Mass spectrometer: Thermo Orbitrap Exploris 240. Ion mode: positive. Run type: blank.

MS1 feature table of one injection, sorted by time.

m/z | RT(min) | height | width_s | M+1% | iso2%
282.204 | 4.06 | 2.7e4 | 16 | - | -
377.197 | 4.06 | 2.6e4 | 17 | - | -
685.204 | 4.06 | 2.5e4 | 35 | - | -
255.232 | 4.06 | 2.3e4 | 17 | - | -
313.983 | 4.06 | 2.2e4 | 21 | - | -
647.559 | 4.06 | 2.0e4 | 21 | - | -
136.116 | 4.06 | 2.0e4 | 7 | - | -
164.148 | 4.06 | 1.9e4 | 7 | - | -
150.132 | 4.06 | 1.9e4 | 6 | - | -
188.143 | 4.06 | 1.9e4 | 20 | - | -
452.322 | 4.08 | 8.1e4 | 22 | - | -
328.196 | 4.08 | 6.9e4 | 13 | - | -
310.235 | 4.08 | 6.9e4 | 19 | - | -
469.938 | 4.08 | 5.5e4 | 26 | - | -
422.399 | 4.08 | 5.5e4 | 27 | - | -
444.380 | 4.08 | 5.2e4 | 39 | - | -
134.096 | 4.08 | 5.0e4 | 12 | - | -
251.102 | 4.08 | 5.0e4 | 27 | - | -
238.147 | 4.08 | 4.2e4 | 16 | - | -
151.123 | 4.08 | 4.0e4 | 8 | - | -
384.295 | 4.08 | 3.9e4 | 15 | - | -
465.249 | 4.08 | 3.2e4 | 9 | - | -
538.162 | 4.08 | 3.1e4 | 33 | - | -
320.316 | 4.08 | 3.0e4 | 12 | - | -
431.384 | 4.08 | 2.7e4 | 16 | - | -
430.400 | 4.08 | 2.5e4 | 12 | - | -
121.089 | 4.08 | 2.1e4 | 10 | - | -
301.141 | 4.08 | 2.0e4 | 15 | - | -
359.164 | 4.10 | 9.8e4 | 7 | - | -
167.118 | 4.10 | 9.8e4 | 10 | - | -
292.284 | 4.10 | 9.5e4 | 12 | - | -
460.294 | 4.10 | 9.4e4 | 9 | - | -
148.112 | 4.10 | 9.2e4 | 17 | - | -
173.078 | 4.10 | 9.2e4 | 12 | - | -
416.268 | 4.10 | 8.3e4 | 9 | - | -
258.243 | 4.10 | 7.4e4 | 7 | - | -
494.311 | 4.10 | 7.4e4 | 18 | - | -
736.521 | 4.10 | 7.3e4 | 6 | - | -
542.426 | 4.10 | 6.7e4 | 12 | - | -
558.421 | 4.10 | 6.6e4 | 12 | - | -
504.320 | 4.10 | 6.4e4 | 7 | - | -
189.138 | 4.10 | 6.2e4 | 18 | - | -
364.342 | 4.10 | 6.1e4 | 15 | - | -
294.227 | 4.10 | 6.0e4 | 13 | - | -
498.452 | 4.10 | 5.5e4 | 13 | - | -
227.200 | 4.10 | 5.4e4 | 22 | - | -
284.170 | 4.10 | 5.0e4 | 14 | - | -
125.107 | 4.10 | 4.9e4 | 16 | - | -
131.068 | 4.10 | 4.8e4 | 7 | - | -
780.570 | 4.10 | 4.7e4 | 8 | 50 | -
295.030 | 4.10 | 4.6e4 | 8 | - | -
402.369 | 4.10 | 4.6e4 | 16 | - | -
592.373 | 4.10 | 4.6e4 | 19 | - | -
157.083 | 4.10 | 4.4e4 | 8 | - | -
370.295 | 4.10 | 4.2e4 | 22 | - | -
421.223 | 4.10 | 4.2e4 | 13 | - | -
213.185 | 4.10 | 4.0e4 | 27 | - | -
372.242 | 4.10 | 3.9e4 | 7 | - | -
265.118 | 4.10 | 3.5e4 | 23 | - | -
248.258 | 4.10 | 3.5e4 | 9 | - | -
488.325 | 4.10 | 3.5e4 | 11 | - | -
484.384 | 4.10 | 3.4e4 | 14 | - | -
692.495 | 4.10 | 3.4e4 | 12 | - | -
648.466 | 4.10 | 3.3e4 | 17 | - | -
413.266 | 4.10 | 2.8e4 | 209 | - | -
170.096 | 4.10 | 2.7e4 | 8 | - | -
429.318 | 4.10 | 2.7e4 | 12 | - | -
250.988 | 4.10 | 2.7e4 | 16 | - | -
209.973 | 4.10 | 2.6e4 | 6 | - | -
149.117 | 4.10 | 2.4e4 | 32 | - | -
176.143 | 4.12 | 1.1e5 | 19 | - | -
296.237 | 4.12 | 1.0e5 | 22 | - | -
122.099 | 4.12 | 9.8e4 | 11 | - | -
122.093 | 4.12 | 9.6e4 | 8 | - | -
414.321 | 4.12 | 9.5e4 | 24 | 23 | -
708.490 | 4.12 | 8.7e4 | 5 | - | -
528.411 | 4.12 | 7.9e4 | 8 | - | -
213.138 | 4.12 | 7.8e4 | 7 | - | -
217.180 | 4.12 | 6.3e4 | 7 | - | -
400.378 | 4.12 | 5.7e4 | 16 | - | -
500.379 | 4.12 | 5.6e4 | 19 | - | -
544.406 | 4.12 | 5.5e4 | 7 | - | -
498.400 | 4.12 | 5.1e4 | 17 | - | -
530.390 | 4.12 | 5.1e4 | 5 | - | -
642.603 | 4.12 | 4.5e4 | 14 | - | -
214.180 | 4.12 | 3.9e4 | 20 | - | -
223.117 | 4.12 | 3.8e4 | 22 | - | -
636.399 | 4.12 | 3.6e4 | 48 | - | -
269.222 | 4.12 | 3.5e4 | 12 | - | -
444.299 | 4.12 | 3.5e4 | 8 | - | -
450.431 | 4.12 | 3.4e4 | 30 | - | -
298.274 | 4.12 | 3.1e4 | 7 | - | -
252.123 | 4.12 | 2.7e4 | 111 | - | -
630.479 | 4.14 | 1.1e5 | 6 | 33 | -
586.453 | 4.14 | 1.1e5 | 7 | - | -
674.505 | 4.14 | 1.1e5 | 6 | - | -
572.437 | 4.14 | 1.0e5 | 6 | - | -
540.426 | 4.14 | 1.0e5 | 6 | - | -
660.490 | 4.14 | 9.6e4 | 5 | - | -
199.123 | 4.14 | 9.3e4 | 6 | - | -
240.180 | 4.14 | 9.1e4 | 22 | - | -
321.240 | 4.14 | 9.0e4 | 6 | - | -
426.324 | 4.14 | 9.0e4 | 6 | - | -
180.102 | 4.14 | 7.8e4 | 6 | - | -
314.269 | 4.14 | 7.8e4 | 16 | - | -
752.516 | 4.14 | 7.4e4 | 5 | - | -
588.432 | 4.14 | 7.3e4 | 5 | - | -
386.326 | 4.14 | 6.3e4 | 5 | - | -
167.106 | 4.14 | 6.2e4 | 8 | - | -
236.164 | 4.14 | 6.0e4 | 6 | - | -
195.137 | 4.14 | 5.9e4 | 7 | - | -
281.247 | 4.14 | 5.8e4 | 5 | - | -
154.122 | 4.14 | 5.6e4 | 6 | - | -
242.175 | 4.14 | 5.4e4 | 7 | - | -
215.175 | 4.14 | 5.3e4 | 5 | - | -
209.153 | 4.14 | 5.3e4 | 14 | - | -
185.153 | 4.14 | 5.1e4 | 13 | - | -
223.154 | 4.14 | 4.9e4 | 6 | - | -
169.122 | 4.14 | 4.8e4 | 39 | - | -
144.138 | 4.14 | 4.4e4 | 5 | - | -
241.180 | 4.14 | 4.4e4 | 9 | - | -
201.184 | 4.14 | 4.3e4 | 8 | - | -
398.363 | 4.14 | 4.2e4 | 5 | - | -
187.133 | 4.14 | 4.2e4 | 6 | - | -
232.190 | 4.14 | 4.0e4 | 17 | - | -
211.169 | 4.14 | 4.0e4 | 22 | - | -
342.300 | 4.14 | 3.9e4 | 8 | - | -
184.096 | 4.14 | 3.6e4 | 9 | - | -
164.107 | 4.14 | 3.5e4 | 7 | - | -
358.222 | 4.14 | 3.1e4 | 19 | - | -
454.426 | 4.16 | 1.1e5 | 5 | - | -
460.276 | 4.16 | 1.1e5 | 3 | - | -
246.170 | 4.16 | 1.1e5 | 5 | - | -
169.133 | 4.16 | 1.1e5 | 8 | - | -
400.215 | 4.16 | 1.1e5 | 6 | - | -
848.631 | 4.16 | 1.1e5 | 5 | - | -
455.345 | 4.16 | 1.0e5 | 5 | - | -
277.141 | 4.16 | 9.9e4 | 3 | - | -
673.327 | 4.16 | 9.1e4 | 5 | - | -
126.091 | 4.16 | 8.9e4 | 5 | - | -
330.264 | 4.16 | 8.9e4 | 6 | - | -
198.112 | 4.16 | 8.7e4 | 3 | - | -
288.289 | 4.16 | 8.7e4 | 6 | - | -
215.164 | 4.16 | 8.4e4 | 6 | - | -
878.642 | 4.16 | 8.3e4 | 3 | - | -
172.097 | 4.16 | 8.0e4 | 8 | - | -
332.316 | 4.16 | 7.7e4 | 5 | - | -
330.337 | 4.16 | 7.5e4 | 3 | - | -
293.208 | 4.16 | 7.4e4 | 5 | - | -
504.302 | 4.16 | 7.4e4 | 5 | - | -
326.196 | 4.16 | 7.3e4 | 5 | - | -
942.637 | 4.16 | 7.2e4 | 3 | - | -
358.368 | 4.16 | 7.2e4 | 3 | - | -
419.316 | 4.16 | 7.0e4 | 6 | - | -
313.237 | 4.16 | 6.6e4 | 3 | - | -
185.117 | 4.16 | 6.4e4 | 7 | - | -
213.148 | 4.16 | 6.2e4 | 6 | - | -
864.626 | 4.16 | 6.1e4 | 3 | - | -
492.364 | 4.16 | 5.7e4 | 5 | - | -
253.216 | 4.16 | 5.6e4 | 5 | - | -
186.112 | 4.16 | 5.6e4 | 8 | - | -
486.379 | 4.16 | 5.6e4 | 5 | - | -
229.179 | 4.16 | 5.4e4 | 3 | - | -
174.149 | 4.16 | 5.4e4 | 11 | - | -
310.201 | 4.16 | 5.4e4 | 8 | - | -
197.154 | 4.16 | 5.4e4 | 9 | - | -
212.164 | 4.16 | 5.4e4 | 11 | - | -
328.233 | 4.16 | 5.2e4 | 5 | - | -
284.207 | 4.16 | 5.1e4 | 42 | - | -
546.375 | 4.16 | 5.0e4 | 8 | - | -
184.133 | 4.16 | 5.0e4 | 8 | - | -
358.295 | 4.16 | 4.9e4 | 5 | - | -
485.356 | 4.16 | 4.8e4 | 6 | - | -
762.558 | 4.16 | 4.7e4 | 8 | - | -
274.201 | 4.16 | 4.4e4 | 7 | - | -
549.417 | 4.16 | 4.2e4 | 9 | - | -
183.138 | 4.16 | 4.2e4 | 17 | - | -
228.159 | 4.16 | 4.1e4 | 5 | - | -
304.248 | 4.16 | 3.9e4 | 27 | - | -
270.191 | 4.16 | 3.9e4 | 5 | - | -
168.138 | 4.16 | 3.9e4 | 8 | - | -
257.211 | 4.16 | 3.8e4 | 5 | - | -
286.237 | 4.16 | 3.6e4 | 15 | - | -
231.159 | 4.16 | 3.5e4 | 10 | - | -
229.143 | 4.16 | 3.4e4 | 5 | - | -
315.253 | 4.16 | 3.3e4 | 6 | - | -
181.122 | 4.16 | 3.2e4 | 12 | - | -
143.106 | 4.16 | 3.0e4 | 5 | - | -
174.112 | 4.16 | 2.8e4 | 10 | - | -
288.217 | 4.16 | 2.7e4 | 8 | - | -
318.300 | 4.18 | 1.1e5 | 4 | - | -
160.133 | 4.18 | 1.1e5 | 5 | - | -
186.149 | 4.18 | 9.9e4 | 7 | - | -
139.123 | 4.18 | 8.8e4 | 7 | - | -
327.337 | 4.18 | 6.5e4 | 4 | - | -
238.128 | 4.18 | 5.8e4 | 5 | - | -
229.050 | 4.18 | 4.4e4 | 5 | - | -
135.080 | 4.20 | 9.9e4 | 4 | - | -
217.104 | 4.20 | 5.3e4 | 16 | - | -
398.253 | 4.20 | 5.2e4 | 4 | - | -
155.154 | 4.20 | 4.7e4 | 6 | - | -
357.202 | 4.20 | 3.5e4 | 6 | - | -
228.268 | 4.20 | 3.3e4 | 7 | - | -
214.253 | 4.20 | 2.6e4 | 29 | - | -
261.131 | 4.22 | 5.3e4 | 12 | - | -
343.113 | 4.22 | 5.3e4 | 6 | - | -
154.086 | 4.22 | 4.7e4 | 7 | - | -
520.333 | 4.22 | 3.2e4 | 17 | - | -
257.179 | 4.22 | 2.9e4 | 7 | - | -
389.257 | 4.22 | 2.0e4 | 11 | - | -
473.264 | 4.22 | 1.9e4 | 89 | - | -
297.202 | 4.22 | 1.6e4 | 6 | - | -
200.232 | 4.25 | 7.1e4 | 25 | - | -
144.102 | 4.25 | 4.0e4 | 19 | - | -
162.112 | 4.25 | 3.9e4 | 6 | - | -
305.157 | 4.25 | 2.5e4 | 9 | - | -
153.102 | 4.25 | 2.3e4 | 6 | - | -
284.178 | 4.25 | 1.9e4 | 8 | - | -
433.284 | 4.25 | 1.4e4 | 9 | - | -
173.128 | 4.30 | 1.7e4 | 8 | - | -
281.158 | 4.30 | 1.1e4 | 58 | - | -
171.959 | 4.30 | 1.0e4 | 11 | - | -
320.316 | 4.30 | 8.8e3 | 16 | - | -
219.122 | 4.32 | 1.5e4 | 60 | - | -
201.246 | 4.32 | 1.0e4 | 9 | - | -
206.139 | 4.35 | 2.0e4 | 17 | - | -
302.160 | 4.35 | 1.8e4 | 6 | - | -
162.066 | 4.35 | 1.7e4 | 23 | - | -
296.170 | 4.35 | 1.4e4 | 36 | - | -
213.148 | 4.35 | 1.3e4 | 17 | - | -
198.185 | 4.35 | 8.4e3 | 14 | - | -
173.117 | 4.38 | 1.1e4 | 6 | - | -
140.959 | 4.38 | 1.1e4 | 45 | - | -
133.101 | 4.38 | 9.6e3 | 17 | - | -
228.232 | 4.40 | 1.8e4 | 182 | - | -
258.279 | 4.40 | 1.4e4 | 9 | - | -
318.191 | 4.40 | 1.1e4 | 17 | - | -
340.882 | 4.40 | 8.9e3 | 19 | - | -
170.154 | 4.40 | 8.8e3 | 16 | - | -
302.196 | 4.40 | 8.6e3 | 17 | - | -
404.858 | 4.43 | 2.0e4 | 159 | - | -
343.295 | 4.43 | 1.5e4 | 17 | - | -
182.081 | 4.43 | 1.3e4 | 93 | - | -
290.884 | 4.43 | 8.2e3 | 16 | - | -
212.149 | 4.46 | 1.0e5 | 30 | - | -
217.105 | 4.46 | 6.4e4 | 11 | - | -
344.892 | 4.46 | 3.8e4 | 166 | - | -
274.910 | 4.46 | 2.0e4 | 34 | - | -
318.900 | 4.46 | 1.9e4 | 33 | - | -
253.176 | 4.46 | 1.7e4 | 30 | - | -
243.287 | 4.46 | 1.3e4 | 33 | - | -
550.628 | 4.48 | 3.5e4 | 83 | - | -
230.248 | 4.48 | 3.4e4 | 8 | - | -
315.264 | 4.48 | 3.1e4 | 31 | - | -
296.918 | 4.48 | 2.0e4 | 52 | - | -
195.117 | 4.48 | 1.9e4 | 31 | - | -
144.138 | 4.48 | 1.2e4 | 9 | - | -
264.188 | 4.48 | 1.2e4 | 25 | - | -
422.869 | 4.51 | 4.9e4 | 148 | 24 | 18
318.264 | 4.51 | 3.0e4 | 27 | - | -
240.918 | 4.51 | 2.6e4 | 83 | - | -
177.054 | 4.51 | 1.6e4 | 83 | - | -
421.873 | 4.51 | 1.4e4 | 123 | - | -
297.133 | 4.53 | 5.8e4 | 9 | - | -
359.108 | 4.53 | 2.7e4 | 9 | - | -
506.851 | 4.53 | 1.9e4 | 58 | - | -
238.165 | 4.53 | 1.7e4 | 8 | - | -
216.232 | 4.53 | 1.5e4 | 33 | - | -
174.185 | 4.53 | 1.4e4 | 9 | - | -
264.954 | 4.53 | 1.2e4 | 60 | - | -
372.241 | 4.53 | 1.2e4 | 45 | - | -
484.870 | 4.53 | 1.1e4 | 52 | - | -
312.362 | 4.53 | 1.1e4 | 33 | - | -
758.222 | 4.53 | 1.1e4 | 44 | - | -
384.874 | 4.53 | 8.6e3 | 16 | - | -
208.154 | 4.56 | 9.3e4 | 12 | - | -
266.914 | 4.56 | 3.1e4 | 186 | - | -
551.632 | 4.56 | 1.6e4 | 49 | - | -
428.874 | 4.56 | 1.4e4 | 88 | - | -
502.879 | 4.56 | 1.4e4 | 50 | - | -
406.892 | 4.56 | 1.3e4 | 67 | - | -
250.192 | 4.56 | 1.2e4 | 45 | - | -
360.866 | 4.56 | 1.1e4 | 34 | - | -
136.021 | 4.56 | 1.0e4 | 20 | - | -
280.162 | 4.56 | 1.0e4 | 33 | - | -
282.172 | 4.56 | 8.9e3 | 6 | - | -
470.937 | 4.56 | 8.3e3 | 11 | - | -
200.231 | 4.59 | 1.1e5 | 50 | - | -
204.138 | 4.59 | 1.7e4 | 78 | - | -
362.297 | 4.59 | 1.6e4 | 139 | - | -
202.216 | 4.59 | 1.5e4 | 25 | - | -
204.093 | 4.59 | 1.2e4 | 62 | - | -
604.821 | 4.59 | 1.2e4 | 41 | - | -
343.896 | 4.59 | 1.2e4 | 41 | - | -
204.088 | 4.59 | 1.1e4 | 41 | - | -
288.236 | 4.59 | 1.0e4 | 31 | - | -
329.005 | 4.61 | 1.8e4 | 146 | - | -
131.118 | 4.61 | 1.8e4 | 98 | - | -
206.066 | 4.61 | 1.3e4 | 163 | - | -
186.058 | 4.61 | 1.3e4 | 49 | - | -
210.160 | 4.61 | 1.0e4 | 22 | - | -
315.253 | 4.61 | 9.0e3 | 17 | - | -
200.242 | 4.64 | 1.0e5 | 23 | 13 | 98
200.251 | 4.64 | 2.1e4 | 42 | - | -
427.389 | 4.64 | 2.0e4 | 11 | - | -
201.246 | 4.64 | 1.3e4 | 23 | - | -
343.154 | 4.64 | 1.3e4 | 151 | - | -
192.093 | 4.64 | 1.2e4 | 77 | - | -
230.175 | 4.64 | 1.1e4 | 33 | - | -
300.885 | 4.64 | 1.1e4 | 28 | - | -
148.097 | 4.64 | 1.0e4 | 27 | - | -
256.300 | 4.64 | 1.0e4 | 28 | - | -
311.126 | 4.64 | 9.5e3 | 11 | - | -
488.325 | 4.64 | 8.5e3 | 14 | - | -
199.133 | 4.64 | 8.5e3 | 27 | - | -
267.172 | 4.64 | 8.3e3 | 11 | - | -
382.877 | 4.66 | 7.1e4 | 162 | - | -
201.236 | 4.66 | 4.9e4 | 55 | - | -
195.126 | 4.66 | 3.7e4 | 5 | - | -
401.887 | 4.66 | 3.7e4 | 162 | - | -
381.880 | 4.66 | 1.9e4 | 161 | - | -
460.854 | 4.66 | 1.4e4 | 143 | - | -
192.167 | 4.66 | 1.3e4 | 102 | - | -
438.843 | 4.66 | 1.2e4 | 86 | - | -
223.045 | 4.66 | 1.1e4 | 61 | - | -
189.070 | 4.66 | 1.0e4 | 28 | - | -
357.283 | 4.66 | 9.7e3 | 58 | - | -
131.069 | 4.66 | 9.0e3 | 23 | - | -
218.936 | 4.69 | 2.2e4 | 126 | - | -
156.113 | 4.69 | 1.8e4 | 8 | - | -
262.943 | 4.69 | 1.6e4 | 184 | - | -
273.189 | 4.69 | 1.3e4 | 25 | - | -
366.917 | 4.69 | 1.1e4 | 144 | - | -
741.478 | 4.69 | 1.1e4 | 17 | - | -
181.159 | 4.69 | 9.6e3 | 23 | - | -
173.128 | 4.69 | 9.3e3 | 11 | - | -
424.924 | 4.69 | 8.8e3 | 12 | - | -
149.060 | 4.69 | 8.6e3 | 34 | - | -
218.073 | 4.69 | 8.4e3 | 16 | - | -
201.160 | 4.71 | 3.2e4 | 15 | - | -
201.234 | 4.71 | 3.2e4 | 31 | - | -
159.149 | 4.71 | 1.6e4 | 129 | - | -
243.936 | 4.71 | 1.5e4 | 163 | - | -
205.086 | 4.71 | 1.4e4 | 55 | - | -
625.236 | 4.71 | 1.4e4 | 144 | - | -
183.078 | 4.71 | 1.1e4 | 27 | - | -
600.850 | 4.71 | 9.9e3 | 19 | - | -
255.232 | 4.71 | 9.5e3 | 31 | - | -
200.245 | 4.74 | 5.5e4 | 33 | - | -
124.087 | 4.74 | 3.8e4 | 23 | - | -
478.864 | 4.74 | 2.4e4 | 93 | - | -
278.903 | 4.74 | 2.2e4 | 158 | - | -
246.206 | 4.74 | 1.8e4 | 17 | - | -
200.223 | 4.74 | 1.6e4 | 42 | - | -
308.186 | 4.74 | 1.1e4 | 12 | - | -
326.198 | 4.74 | 1.0e4 | 20 | - | -
135.101 | 4.77 | 2.8e4 | 89 | - | -
304.899 | 4.77 | 2.8e4 | 166 | - | -
397.915 | 4.77 | 2.2e4 | 149 | - | -
456.882 | 4.77 | 1.6e4 | 127 | - | -
398.913 | 4.77 | 1.4e4 | 63 | - | -
577.871 | 4.77 | 1.1e4 | 41 | - | -
287.149 | 4.77 | 1.1e4 | 41 | - | -
235.154 | 4.77 | 9.6e3 | 41 | - | -
384.874 | 4.77 | 8.9e3 | 9 | - | -
157.133 | 4.77 | 8.7e3 | 16 | - | -
287.233 | 4.79 | 5.5e4 | 107 | - | -
475.893 | 4.79 | 1.7e4 | 131 | - | -
192.159 | 4.79 | 1.2e4 | 9 | - | -
248.258 | 4.79 | 9.6e3 | 8 | - | -
119.129 | 4.82 | 1.8e4 | 16 | - | -
373.950 | 4.82 | 1.8e4 | 132 | - | -
395.919 | 4.84 | 2.4e4 | 154 | - | -
128.143 | 4.84 | 1.5e4 | 45 | - | -
313.983 | 4.84 | 1.1e4 | 47 | - | -
182.165 | 4.84 | 8.8e3 | 19 | - | -
499.893 | 4.84 | 8.5e3 | 14 | - | -
322.910 | 4.87 | 1.1e5 | 187 | 17 | -
398.850 | 4.87 | 2.1e4 | 156 | - | -
482.836 | 4.87 | 1.7e4 | 109 | - | -
581.842 | 4.87 | 9.9e3 | 14 | - | -
172.169 | 4.90 | 2.6e4 | 50 | - | -
582.839 | 4.90 | 2.1e4 | 131 | - | -
200.249 | 4.90 | 1.9e4 | 52 | - | -
295.972 | 4.90 | 1.7e4 | 139 | - | -
227.126 | 4.90 | 1.1e4 | 36 | - | -
656.845 | 4.92 | 1.1e4 | 42 | - | -
311.126 | 4.92 | 9.3e3 | 14 | - | -
125.071 | 4.95 | 1.5e4 | 19 | - | -
596.878 | 4.95 | 1.2e4 | 23 | - | -
198.185 | 4.95 | 9.9e3 | 16 | - | -
154.086 | 4.95 | 9.7e3 | 14 | - | -
526.483 | 4.95 | 8.3e3 | 16 | - | -
399.891 | 4.98 | 4.1e4 | 159 | - | -
245.099 | 4.98 | 2.2e4 | 36 | - | -
297.240 | 4.98 | 1.1e4 | 44 | - | -
213.148 | 4.98 | 1.1e4 | 14 | - | -
454.374 | 4.98 | 1.0e4 | 14 | - | -
384.874 | 4.98 | 9.1e3 | 14 | - | -
542.426 | 4.98 | 8.7e3 | 21 | - | -
